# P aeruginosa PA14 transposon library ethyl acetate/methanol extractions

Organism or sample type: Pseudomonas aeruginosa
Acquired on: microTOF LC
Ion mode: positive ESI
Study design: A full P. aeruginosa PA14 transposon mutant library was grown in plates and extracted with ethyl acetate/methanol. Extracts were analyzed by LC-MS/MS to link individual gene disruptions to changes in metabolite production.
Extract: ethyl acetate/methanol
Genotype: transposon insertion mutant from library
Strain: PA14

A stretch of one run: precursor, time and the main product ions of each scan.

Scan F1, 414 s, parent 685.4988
- TOP (60-100%): 496.271, 643.300, 644.298
- HIGH (25-60%): 173.083, 337.277, 441.220, 552.342, 668.849, 683.250

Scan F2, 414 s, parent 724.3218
- TOP (60-100%): 685.442
- HIGH (25-60%): 686.444
- MID (5-25%): 683.232, 685.231
- LOW (0-5%): 415.111, 439.214, 495.273, 551.328, 667.205, 684.246

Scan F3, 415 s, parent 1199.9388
- TOP (60-100%): 537.402
- HIGH (25-60%): 538.404
- MID (5-25%): 539.402, 577.341, 579.337, 685.443, 686.447
- LOW (0-5%): 578.344, 580.341, 687.447

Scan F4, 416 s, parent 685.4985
- TOP (60-100%): 643.300
- HIGH (25-60%): 644.298
- MID (5-25%): 235.048, 439.222, 440.193, 583.562, 608.400, 611.637, 645.318, 664.491

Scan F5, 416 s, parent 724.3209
- TOP (60-100%): 685.440
- HIGH (25-60%): 686.446
- MID (5-25%): 683.238, 685.232
- LOW (0-5%): 359.052, 629.170, 667.211, 684.242, 686.243, 687.440

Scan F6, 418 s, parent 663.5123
- TOP (60-100%): 439.210, 495.270, 551.334
- HIGH (25-60%): 383.141, 496.273, 607.398
- MID (5-25%): 384.145, 440.215, 552.335, 553.342

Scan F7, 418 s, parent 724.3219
- TOP (60-100%): 685.443
- HIGH (25-60%): 686.444
- MID (5-25%): 683.239, 684.245, 685.235
- LOW (0-5%): 399.082, 415.109, 496.282, 607.395, 687.445

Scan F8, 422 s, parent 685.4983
- TOP (60-100%): 173.081, 394.891, 515.337, 537.359, 546.083, 555.477, 610.419, 643.351, 659.773, 683.027

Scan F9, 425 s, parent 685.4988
- TOP (60-100%): 173.085, 261.183, 406.362, 454.398, 683.530, 683.730
- HIGH (25-60%): 260.170, 270.191, 288.210, 439.202

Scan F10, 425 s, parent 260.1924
- TOP (60-100%): 175.068
- HIGH (25-60%): 146.060, 147.068, 174.056, 258.151
- MID (5-25%): 148.062, 186.049, 188.071, 200.072, 247.141

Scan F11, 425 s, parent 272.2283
- TOP (60-100%): 184.079
- HIGH (25-60%): 159.070, 161.071, 168.085, 172.077, 185.082, 270.190
- MID (5-25%): 174.073, 186.086, 242.156

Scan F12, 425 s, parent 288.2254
- TOP (60-100%): 286.185
- HIGH (25-60%): 175.064, 186.058
- MID (5-25%): 146.068, 147.072, 176.075, 188.074, 198.103, 201.077, 202.090

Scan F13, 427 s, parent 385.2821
- TOP (60-100%): 160.999, 273.128
- HIGH (25-60%): 102.016
- MID (5-25%): 162.995, 231.101, 274.121, 275.123
- LOW (0-5%): 103.020, 118.979, 320.345

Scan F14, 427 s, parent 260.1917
- TOP (60-100%): 147.072, 175.066
- HIGH (25-60%): 190.076, 258.147
- MID (5-25%): 146.066, 148.069, 174.057, 184.078, 186.061, 188.074

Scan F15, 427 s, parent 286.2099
- TOP (60-100%): 186.061
- HIGH (25-60%): 146.062, 175.066
- MID (5-25%): 147.073, 162.053, 172.081, 184.078, 187.063, 188.076, 198.100

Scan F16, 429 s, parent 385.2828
- TOP (60-100%): 161.001, 273.127
- HIGH (25-60%): 102.017
- MID (5-25%): 162.994, 231.102, 274.128, 275.120
- LOW (0-5%): 118.978, 162.001, 248.015

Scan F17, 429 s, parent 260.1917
- TOP (60-100%): 175.066
- HIGH (25-60%): 258.162
- MID (5-25%): 146.061, 147.077, 148.079, 159.065, 176.075, 186.062, 188.075, 200.101

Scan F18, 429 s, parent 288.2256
- TOP (60-100%): 175.067, 186.059, 286.187
- HIGH (25-60%): 188.076
- MID (5-25%): 147.072, 158.198, 159.076, 160.079, 162.056, 198.104

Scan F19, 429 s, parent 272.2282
- TOP (60-100%): 184.078, 185.090, 270.189
- HIGH (25-60%): 159.071, 172.076, 186.086
- MID (5-25%): 130.070, 145.057, 176.073, 188.096

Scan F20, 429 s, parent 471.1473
- TOP (60-100%): 469.393
- HIGH (25-60%): 172.119
- MID (5-25%): 116.054, 173.127, 197.916, 284.018, 286.030, 394.352, 407.394, 424.318

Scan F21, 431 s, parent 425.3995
- TOP (60-100%): 423.328
- HIGH (25-60%): 169.105, 353.239, 422.347

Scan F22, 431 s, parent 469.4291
- TOP (60-100%): 172.118
- MID (5-25%): 116.060, 128.157, 286.039, 311.308, 467.301, 467.398

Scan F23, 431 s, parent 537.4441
- TOP (60-100%): 535.398
- HIGH (25-60%): 534.363
- MID (5-25%): 95.090, 116.060, 245.130, 257.232, 310.315, 437.279, 509.237, 521.085

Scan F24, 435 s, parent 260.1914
- TOP (60-100%): 175.065
- HIGH (25-60%): 159.069, 160.070, 162.060, 186.055
- MID (5-25%): 134.061, 146.064, 176.073, 188.075, 200.110

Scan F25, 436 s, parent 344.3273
- TOP (60-100%): 328.272, 329.277
- MID (5-25%): 244.174, 245.181, 254.155, 258.184, 287.216, 314.260, 330.268, 342.245

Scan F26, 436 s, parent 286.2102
- TOP (60-100%): 175.065
- HIGH (25-60%): 159.080, 186.060, 187.056
- MID (5-25%): 119.074, 174.062, 176.072, 198.094, 273.123, 284.328

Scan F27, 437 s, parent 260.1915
- TOP (60-100%): 175.070
- HIGH (25-60%): 147.072
- MID (5-25%): 146.065, 148.078, 158.061, 159.072, 162.061, 176.076, 189.085, 200.118

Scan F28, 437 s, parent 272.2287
- TOP (60-100%): 159.074, 270.186
- HIGH (25-60%): 184.077, 185.083, 186.096
- MID (5-25%): 160.087, 172.074, 175.065, 198.100, 199.074

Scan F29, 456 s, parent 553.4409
- TOP (60-100%): 313.188
- MID (5-25%): 263.208, 286.190, 314.187, 363.107, 551.638
- LOW (0-5%): 270.202, 312.193, 315.185, 501.728

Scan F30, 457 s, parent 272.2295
- TOP (60-100%): 159.071, 172.078
- HIGH (25-60%): 168.087, 173.088, 184.076, 270.188
- MID (5-25%): 158.052, 160.078, 185.087, 202.102

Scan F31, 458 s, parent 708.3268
- TOP (60-100%): 667.242
- HIGH (25-60%): 668.245, 669.239
- MID (5-25%): 317.037, 333.072, 335.079, 383.088, 433.127, 651.208, 670.233

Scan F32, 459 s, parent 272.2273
- TOP (60-100%): 159.073, 184.078
- HIGH (25-60%): 172.075, 176.072, 185.081, 186.089, 270.187
- MID (5-25%): 132.105, 158.068, 247.121

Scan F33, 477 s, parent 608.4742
- TOP (60-100%): 299.177, 576.651, 606.414
- HIGH (25-60%): 151.134, 228.970, 281.070, 420.241, 567.473, 605.412

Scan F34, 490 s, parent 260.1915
- TOP (60-100%): 175.069
- MID (5-25%): 147.080, 186.048, 188.065, 217.092, 243.061, 258.155

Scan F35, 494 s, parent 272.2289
- TOP (60-100%): 270.192
- HIGH (25-60%): 172.082, 184.079
- MID (5-25%): 159.073, 168.088, 185.088

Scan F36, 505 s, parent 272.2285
- TOP (60-100%): 159.074
- HIGH (25-60%): 160.075, 185.083, 270.191
- MID (5-25%): 146.069, 172.080, 175.076, 176.081, 180.070, 184.082

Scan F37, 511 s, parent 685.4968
- TOP (60-100%): 242.930, 497.274, 609.405
- HIGH (25-60%): 269.992, 439.228, 440.218, 441.221, 495.239, 610.407, 665.438
